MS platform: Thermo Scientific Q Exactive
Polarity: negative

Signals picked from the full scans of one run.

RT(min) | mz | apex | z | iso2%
3.34 | 186.973 | 5.1e4 | - | -
3.35 | 140.919 | 4.0e5 | - | -
3.36 | 165.040 | 4.9e4 | - | -
3.37 | 157.997 | 4.1e5 | - | -
3.37 | 108.996 | 3.3e5 | - | -
3.37 | 94.951 | 7.1e4 | - | -
3.37 | 148.906 | 6.0e4 | - | -
3.37 | 253.883 | 5.9e4 | - | -
3.37 | 80.893 | 5.3e4 | - | -
3.37 | 255.881 | 5.3e4 | - | -
3.37 | 78.896 | 4.7e4 | - | -
3.38 | 116.934 | 3.5e5 | - | -
3.38 | 330.861 | 1.7e5 | - | -
3.38 | 135.045 | 8.2e4 | - | -
3.38 | 182.825 | 6.4e4 | - | -
3.38 | 169.017 | 6.1e4 | - | -
3.40 | 158.125 | 3.5e5 | 1 | -
3.40 | 164.043 | 8.1e4 | - | -
3.40 | 80.894 | 4.6e4 | - | -
3.41 | 157.053 | 1.1e5 | - | -
3.41 | 165.040 | 6.2e4 | - | -
3.41 | 222.765 | 5.7e4 | - | -
3.43 | 71.013 | 4.4e4 | - | -
3.44 | 194.939 | 6.9e4 | - | -
3.45 | 158.046 | 8.0e4 | - | -
3.45 | 91.055 | 5.4e4 | - | -
3.45 | 159.009 | 4.2e4 | - | -
3.46 | 156.065 | 1.0e5 | - | -
3.46 | 135.045 | 9.5e4 | - | -
3.46 | 283.111 | 4.3e4 | - | -
3.47 | 190.087 | 3.8e5 | 1 | -
3.47 | 159.128 | 8.2e4 | - | -
3.47 | 283.415 | 4.6e4 | - | -
3.48 | 143.991 | 1.1e5 | - | -
3.50 | 281.248 | 1.3e5 | - | -
3.50 | 158.083 | 6.2e4 | - | -
3.50 | 158.038 | 5.2e4 | - | -
3.51 | 135.045 | 9.9e4 | - | -
3.53 | 144.100 | 1.1e5 | - | -
3.54 | 169.040 | 9.6e4 | - | -
3.54 | 188.905 | 6.1e4 | - | -
3.54 | 309.170 | 5.2e4 | - | -
3.56 | 95.025 | 2.9e5 | - | -
3.57 | 361.064 | 6.3e4 | - | -
3.58 | 157.053 | 1.8e5 | - | -
3.58 | 144.101 | 1.7e5 | - | -
3.58 | 447.134 | 1.4e5 | - | -
3.58 | 135.045 | 1.1e5 | - | -
3.58 | 279.233 | 6.6e4 | 1 | -
3.58 | 95.010 | 5.7e4 | - | -
3.60 | 188.017 | 4.4e4 | - | -
3.61 | 159.058 | 2.9e5 | - | -
3.61 | 95.025 | 2.2e5 | - | -
3.61 | 92.050 | 1.1e5 | - | -
3.62 | 160.067 | 4.4e5 | - | -
3.62 | 176.071 | 3.1e5 | 1 | -
3.62 | 257.239 | 2.0e5 | 1 | -
3.62 | 96.960 | 6.1e4 | - | -
3.62 | 221.082 | 6.0e4 | - | -
3.63 | 132.045 | 1.7e5 | - | -
3.63 | 156.045 | 1.0e5 | - | -
3.63 | 269.248 | 9.9e4 | - | -
3.63 | 248.997 | 9.0e4 | - | -
3.63 | 218.082 | 7.6e4 | - | -
3.65 | 146.052 | 6.7e4 | - | -
3.65 | 215.082 | 6.0e4 | - | -
3.65 | 131.037 | 5.1e4 | - | -
3.66 | 101.061 | 2.4e5 | - | -
3.66 | 131.069 | 1.9e5 | - | -
3.66 | 169.077 | 7.4e4 | 1 | -
3.66 | 225.139 | 6.6e4 | - | -
3.66 | 157.077 | 5.5e4 | - | -
3.67 | 135.045 | 1.1e5 | - | -
3.68 | 129.102 | 5.8e4 | - | -
3.68 | 145.042 | 5.6e4 | - | -
3.69 | 414.301 | 1.7e5 | - | -
3.69 | 315.254 | 8.2e4 | 1 | -
3.69 | 257.925 | 4.2e4 | - | -
3.70 | 159.058 | 2.7e5 | 1 | -
3.70 | 92.050 | 1.9e5 | - | -
3.70 | 160.065 | 1.6e5 | - | -
3.70 | 146.061 | 1.3e5 | 1 | -
3.70 | 120.045 | 8.8e4 | - | -
3.72 | 115.076 | 1.6e5 | - | -
3.73 | 211.036 | 2.4e5 | - | -
3.73 | 143.991 | 1.7e5 | 1 | -
3.73 | 255.104 | 1.5e5 | - | -
3.73 | 159.000 | 9.1e4 | - | -
3.73 | 129.009 | 4.9e4 | - | -
3.74 | 237.109 | 4.3e4 | - | -
3.74 | 415.304 | 4.3e4 | - | -
3.74 | 135.045 | 1.1e5 | - | -
3.75 | 157.053 | 1.3e5 | - | -
3.76 | 236.105 | 2.7e5 | - | -
3.76 | 159.058 | 1.8e5 | - | -
3.76 | 92.025 | 4.2e4 | - | -
3.78 | 356.171 | 2.6e5 | 1 | -
3.78 | 241.217 | 1.3e5 | - | -
3.78 | 220.147 | 6.8e4 | - | -
3.78 | 158.083 | 4.7e4 | - | -
3.78 | 293.015 | 4.2e4 | - | -
3.79 | 264.008 | 2.0e5 | 1 | -
3.79 | 130.059 | 1.8e5 | - | -
3.80 | 295.183 | 4.8e4 | - | -
3.80 | 181.941 | 4.5e4 | - | -
3.81 | 158.076 | 5.2e4 | - | -
3.82 | 143.990 | 1.6e5 | - | -
3.82 | 200.093 | 4.2e4 | - | -
3.84 | 144.100 | 1.4e5 | - | -
3.84 | 158.084 | 4.4e4 | - | -
3.85 | 95.010 | 4.2e4 | - | -
3.92 | 96.960 | 1.4e5 | - | -
3.93 | 157.998 | 4.0e5 | - | -
3.96 | 158.124 | 3.0e5 | - | -
3.97 | 158.123 | 6.9e4 | - | -
4.04 | 158.125 | 3.0e5 | - | -
4.04 | 121.004 | 4.1e4 | - | -
4.06 | 181.077 | 3.1e5 | 1 | -
4.06 | 118.030 | 1.9e5 | 1 | -
4.06 | 276.931 | 1.0e5 | - | -
4.06 | 336.898 | 9.5e4 | - | -
4.06 | 300.968 | 7.2e4 | - | -
4.06 | 339.927 | 6.9e4 | - | -
4.06 | 136.026 | 4.6e4 | - | -
4.06 | 365.117 | 4.1e4 | - | -
4.09 | 258.921 | 1.6e5 | - | -
4.09 | 221.104 | 1.2e5 | - | -
4.09 | 155.027 | 1.1e5 | - | -
4.09 | 222.990 | 7.5e4 | - | -
4.09 | 163.113 | 5.0e4 | - | -
4.09 | 301.119 | 4.9e4 | - | -
4.11 | 401.087 | 7.2e4 | 1 | -
4.11 | 159.009 | 4.6e4 | - | -
4.14 | 249.051 | 4.4e5 | - | -
4.14 | 146.966 | 2.4e5 | - | -
4.14 | 81.046 | 1.0e5 | - | -
4.14 | 282.073 | 8.0e4 | - | -
4.14 | 187.107 | 7.9e4 | - | -
4.14 | 105.979 | 7.3e4 | - | -
4.14 | 205.159 | 6.8e4 | - | -
4.14 | 134.973 | 4.2e4 | - | -
4.16 | 167.061 | 3.1e5 | 1 | -
4.16 | 203.082 | 2.5e5 | 1 | -
4.16 | 132.082 | 2.5e5 | 1 | -
4.16 | 239.059 | 2.0e5 | - | -
4.16 | 297.243 | 1.8e5 | 1 | -
4.16 | 198.954 | 1.3e5 | - | -
4.16 | 512.268 | 1.1e5 | 1 | -
4.16 | 313.078 | 6.8e4 | - | -
4.16 | 153.067 | 5.3e4 | - | -
4.16 | 120.056 | 4.8e4 | - | -
4.16 | 161.108 | 4.7e4 | - | -
4.16 | 162.002 | 4.1e4 | - | -
4.18 | 167.019 | 8.4e4 | - | -
4.18 | 96.985 | 6.1e4 | - | -
4.18 | 78.967 | 4.1e4 | - | -
4.21 | 95.980 | 3.6e5 | - | -
4.21 | 185.154 | 2.4e5 | - | -
4.21 | 181.017 | 2.1e5 | 1 | -
4.21 | 165.040 | 1.7e5 | - | -
4.21 | 108.022 | 7.8e4 | - | -
4.21 | 352.213 | 6.9e4 | - | -
4.21 | 235.121 | 6.8e4 | - | -
4.21 | 250.055 | 6.2e4 | - | -
4.21 | 232.979 | 6.1e4 | - | -
4.21 | 253.087 | 5.9e4 | - | -
4.21 | 295.183 | 5.4e4 | - | -
4.21 | 145.050 | 4.2e4 | - | -
4.23 | 236.105 | 2.9e5 | 1 | -
4.23 | 179.035 | 2.8e5 | 1 | -
4.23 | 221.154 | 2.1e5 | 1 | -
4.23 | 187.051 | 2.0e5 | - | -
4.23 | 281.248 | 1.4e5 | - | -
4.23 | 143.061 | 1.3e5 | - | -
4.23 | 249.088 | 1.3e5 | - | -
4.23 | 94.951 | 1.2e5 | - | -
4.23 | 196.025 | 1.1e5 | - | -
4.23 | 156.001 | 1.1e5 | - | -
4.23 | 205.062 | 1.1e5 | - | -
4.23 | 391.289 | 1.1e5 | - | -
4.23 | 331.267 | 1.0e5 | - | -
4.23 | 209.154 | 1.0e5 | - | -
4.23 | 287.104 | 8.4e4 | - | -
4.23 | 105.046 | 8.4e4 | - | -
4.23 | 138.056 | 7.8e4 | - | -
4.23 | 213.186 | 7.6e4 | - | -
4.23 | 291.114 | 7.3e4 | - | -
4.23 | 95.010 | 7.3e4 | - | -
4.23 | 201.103 | 7.3e4 | - | -
4.23 | 226.988 | 6.8e4 | - | -
4.23 | 328.109 | 6.7e4 | - | -
4.23 | 91.022 | 6.5e4 | - | -
4.23 | 215.082 | 6.4e4 | - | -
4.23 | 221.121 | 6.3e4 | - | -
4.23 | 300.114 | 6.1e4 | - | -
4.23 | 129.009 | 5.4e4 | - | -
4.23 | 117.019 | 5.2e4 | - | -
4.23 | 351.220 | 5.1e4 | - | -
4.23 | 327.181 | 4.7e4 | - | -
4.23 | 381.192 | 4.5e4 | - | -
4.23 | 139.999 | 4.3e4 | - | -
4.23 | 149.009 | 4.3e4 | - | -
4.23 | 167.071 | 4.0e4 | - | -
4.23 | 112.004 | 4.0e4 | - | -
4.25 | 80.917 | 4.4e5 | - | -
4.25 | 159.056 | 4.2e5 | 1 | -
4.25 | 78.919 | 3.6e5 | - | -
4.25 | 149.060 | 3.0e5 | - | -
4.25 | 149.024 | 2.2e5 | - | -
4.25 | 147.012 | 2.1e5 | - | -
4.25 | 330.919 | 1.8e5 | - | -
4.25 | 253.144 | 1.6e5 | - | -
4.25 | 108.045 | 1.6e5 | - | -
4.25 | 151.040 | 1.5e5 | - | -
4.25 | 167.020 | 1.4e5 | - | -
4.25 | 281.041 | 1.4e5 | - | -
4.25 | 191.979 | 1.3e5 | - | -
4.25 | 137.986 | 1.2e5 | - | -
4.25 | 98.949 | 1.2e5 | - | -
4.25 | 223.028 | 1.1e5 | - | -
4.25 | 152.046 | 1.1e5 | - | -
4.25 | 168.030 | 1.1e5 | - | -
4.25 | 312.908 | 1.1e5 | - | -
4.25 | 113.024 | 1.0e5 | - | -
4.25 | 240.028 | 1.0e5 | - | -
4.25 | 119.947 | 1.0e5 | - | -
4.25 | 107.050 | 1.0e5 | - | -
4.25 | 331.093 | 9.7e4 | - | -
4.25 | 241.038 | 9.2e4 | - | -
4.25 | 156.066 | 9.1e4 | - | -
4.25 | 137.940 | 9.1e4 | - | -
4.25 | 289.102 | 8.5e4 | - | -
4.25 | 84.009 | 8.3e4 | - | -
4.25 | 191.107 | 7.9e4 | - | -
4.25 | 241.181 | 7.3e4 | - | -
4.25 | 276.978 | 6.7e4 | - | -
4.25 | 486.124 | 6.5e4 | - | -
4.25 | 200.093 | 6.4e4 | - | -
4.25 | 227.041 | 6.0e4 | - | -
4.25 | 309.170 | 5.8e4 | - | -
4.25 | 209.067 | 5.7e4 | - | -
4.25 | 194.046 | 5.4e4 | - | -
4.25 | 213.015 | 5.3e4 | - | -
4.25 | 112.999 | 5.1e4 | - | -
4.25 | 236.165 | 5.1e4 | - | -
4.25 | 147.989 | 4.3e4 | - | -
4.25 | 314.905 | 4.0e4 | - | -
4.28 | 131.037 | 4.4e5 | - | -
4.28 | 165.019 | 4.1e5 | - | -
4.28 | 162.019 | 3.9e5 | - | -
4.28 | 131.069 | 3.7e5 | - | -
4.28 | 299.259 | 3.5e5 | 1 | -
4.28 | 118.066 | 3.4e5 | - | -
4.28 | 173.072 | 3.2e5 | - | -
4.28 | 92.050 | 2.7e5 | - | -
4.28 | 165.055 | 2.6e5 | - | -
4.28 | 135.945 | 2.5e5 | - | -
4.28 | 187.054 | 2.5e5 | - | -
4.28 | 116.928 | 2.5e5 | - | -
4.28 | 92.928 | 2.5e5 | - | -
4.28 | 99.009 | 2.0e5 | - | -
4.28 | 145.053 | 1.6e5 | - | -
4.28 | 94.925 | 1.4e5 | - | -
4.28 | 158.028 | 1.2e5 | - | -
4.28 | 131.050 | 1.2e5 | - | -
4.28 | 248.033 | 9.9e4 | - | -
4.28 | 160.043 | 9.8e4 | - | -
4.28 | 173.004 | 9.6e4 | - | -
4.28 | 122.976 | 8.1e4 | - | -
4.28 | 136.991 | 7.5e4 | - | -
4.28 | 269.248 | 7.2e4 | - | -
4.28 | 250.072 | 7.1e4 | - | -
4.28 | 145.087 | 7.0e4 | - | -
4.28 | 227.165 | 7.0e4 | - | -
4.28 | 173.118 | 6.6e4 | - | -
4.28 | 185.039 | 6.5e4 | - | -
4.28 | 143.990 | 6.4e4 | - | -
4.28 | 112.015 | 6.0e4 | - | -
4.28 | 167.046 | 5.7e4 | - | -
4.28 | 153.030 | 5.5e4 | - | -
4.28 | 200.119 | 5.4e4 | - | -
4.28 | 113.061 | 5.1e4 | - | -
4.28 | 78.986 | 4.9e4 | - | -
4.28 | 278.114 | 4.8e4 | - | -
4.28 | 141.046 | 4.8e4 | - | -
4.28 | 103.040 | 4.5e4 | - | -
4.28 | 295.228 | 4.3e4 | - | -
4.28 | 134.036 | 4.0e4 | - | -
4.30 | 271.228 | 4.3e5 | - | -
4.30 | 146.025 | 4.0e5 | 1 | -
4.30 | 592.363 | 3.8e5 | 2 | -
4.30 | 183.066 | 3.0e5 | - | -
4.30 | 84.020 | 2.1e5 | - | -
4.30 | 217.042 | 1.9e5 | - | -
4.30 | 227.028 | 1.7e5 | - | -
4.30 | 189.067 | 1.7e5 | - | -
4.30 | 213.149 | 1.3e5 | - | -
4.30 | 199.134 | 1.3e5 | - | -
4.30 | 185.118 | 1.3e5 | - | -
4.30 | 141.092 | 1.2e5 | - | -
4.30 | 161.035 | 1.2e5 | - | -
4.30 | 155.108 | 1.2e5 | - | -
4.30 | 188.075 | 1.1e5 | - | -
4.30 | 176.035 | 9.7e4 | - | -
4.30 | 203.046 | 9.7e4 | - | -
4.30 | 163.015 | 9.2e4 | - | -
4.30 | 88.004 | 8.8e4 | - | -
4.30 | 112.040 | 7.9e4 | - | -
4.30 | 180.030 | 7.7e4 | - | -
4.30 | 96.970 | 7.7e4 | - | -
4.30 | 122.025 | 7.1e4 | - | -
4.30 | 185.082 | 7.0e4 | - | -
4.30 | 117.054 | 7.0e4 | - | -
4.30 | 166.014 | 6.6e4 | - | -
4.30 | 311.223 | 6.5e4 | - | -
4.30 | 211.134 | 6.2e4 | - | -
4.30 | 111.020 | 6.1e4 | - | -
4.30 | 178.051 | 6.1e4 | - | -
4.30 | 139.076 | 5.4e4 | - | -
4.30 | 177.030 | 5.4e4 | - | -
4.30 | 191.047 | 5.3e4 | - | -
4.30 | 170.082 | 5.2e4 | - | -
4.30 | 142.051 | 4.8e4 | - | -
4.30 | 91.055 | 4.3e4 | - | -
4.30 | 134.025 | 4.2e4 | - | -
4.30 | 206.046 | 4.1e4 | - | -
4.30 | 189.030 | 4.1e4 | - | -
4.30 | 180.041 | 4.0e4 | - | -
4.33 | 85.029 | 4.2e5 | - | -
4.33 | 279.098 | 3.7e5 | - | -
4.33 | 255.171 | 3.6e5 | - | -
4.33 | 171.102 | 3.3e5 | - | -
4.33 | 742.539 | 3.1e5 | 1 | -
4.33 | 184.061 | 3.0e5 | - | -
4.33 | 98.025 | 2.5e5 | - | -
4.33 | 195.088 | 2.0e5 | - | -
4.33 | 150.056 | 1.7e5 | - | -
4.33 | 181.073 | 1.4e5 | - | -
4.33 | 233.002 | 1.4e5 | - | -
4.33 | 214.072 | 1.3e5 | - | -
4.33 | 255.054 | 1.2e5 | - | -
4.33 | 185.035 | 1.1e5 | - | -
4.33 | 140.035 | 1.0e5 | - | -
4.33 | 196.061 | 9.7e4 | - | -
4.33 | 170.046 | 9.7e4 | - | -
4.33 | 94.030 | 9.5e4 | - | -
4.33 | 167.035 | 9.4e4 | - | -
4.33 | 157.087 | 9.2e4 | - | -
4.33 | 127.076 | 8.9e4 | - | -
4.33 | 201.113 | 7.7e4 | - | -
4.33 | 788.523 | 7.2e4 | - | -
4.33 | 192.030 | 7.0e4 | - | -
4.33 | 125.035 | 7.0e4 | - | -
4.33 | 137.035 | 6.7e4 | - | -
4.33 | 187.097 | 6.7e4 | - | -
4.33 | 126.019 | 6.6e4 | - | -
4.33 | 752.523 | 6.5e4 | - | -
4.33 | 233.057 | 6.3e4 | - | -
4.33 | 169.087 | 6.1e4 | - | -
4.33 | 373.115 | 5.8e4 | - | -
4.33 | 139.015 | 5.2e4 | - | -
4.33 | 113.036 | 5.2e4 | - | -
4.33 | 175.051 | 5.1e4 | - | -
4.33 | 178.014 | 4.7e4 | - | -
4.33 | 119.025 | 4.5e4 | - | -
4.33 | 114.019 | 4.4e4 | - | -
4.33 | 150.019 | 4.1e4 | - | -
4.35 | 164.035 | 4.3e5 | - | -
4.35 | 156.030 | 4.2e5 | - | -
4.35 | 267.090 | 4.0e5 | - | -
4.35 | 184.051 | 2.4e5 | - | -
4.35 | 154.051 | 2.2e5 | - | -
4.35 | 714.508 | 2.0e5 | 1 | -
4.35 | 215.015 | 1.6e5 | - | -
4.35 | 124.040 | 8.6e4 | - | -
4.35 | 137.083 | 8.1e4 | - | -
4.35 | 71.013 | 6.6e4 | - | -
4.35 | 100.040 | 4.4e4 | - | -
4.35 | 138.031 | 4.3e4 | - | -
4.37 | 116.934 | 2.5e5 | - | -
4.37 | 165.078 | 2.1e5 | - | -
4.37 | 263.115 | 1.6e5 | - | -
4.37 | 297.134 | 1.1e5 | - | -
4.37 | 261.034 | 8.1e4 | - | -
4.37 | 357.156 | 4.7e4 | - | -
4.40 | 182.082 | 5.8e4 | - | -
4.42 | 197.093 | 4.9e4 | - | -
4.42 | 333.109 | 4.3e4 | - | -
4.45 | 894.586 | 1.7e5 | 1 | 17
4.45 | 892.606 | 1.6e5 | 1 | 21
4.45 | 146.908 | 6.2e4 | - | -
4.45 | 236.997 | 5.3e4 | - | -
4.47 | 157.998 | 7.0e4 | - | -
4.47 | 279.092 | 4.7e4 | - | -
4.50 | 864.575 | 2.6e5 | 1 | -
4.50 | 866.555 | 2.5e5 | 1 | -
4.52 | 95.010 | 8.6e4 | - | -
4.55 | 168.056 | 8.9e4 | - | -
4.55 | 251.097 | 8.2e4 | - | -
4.55 | 172.061 | 7.2e4 | - | -
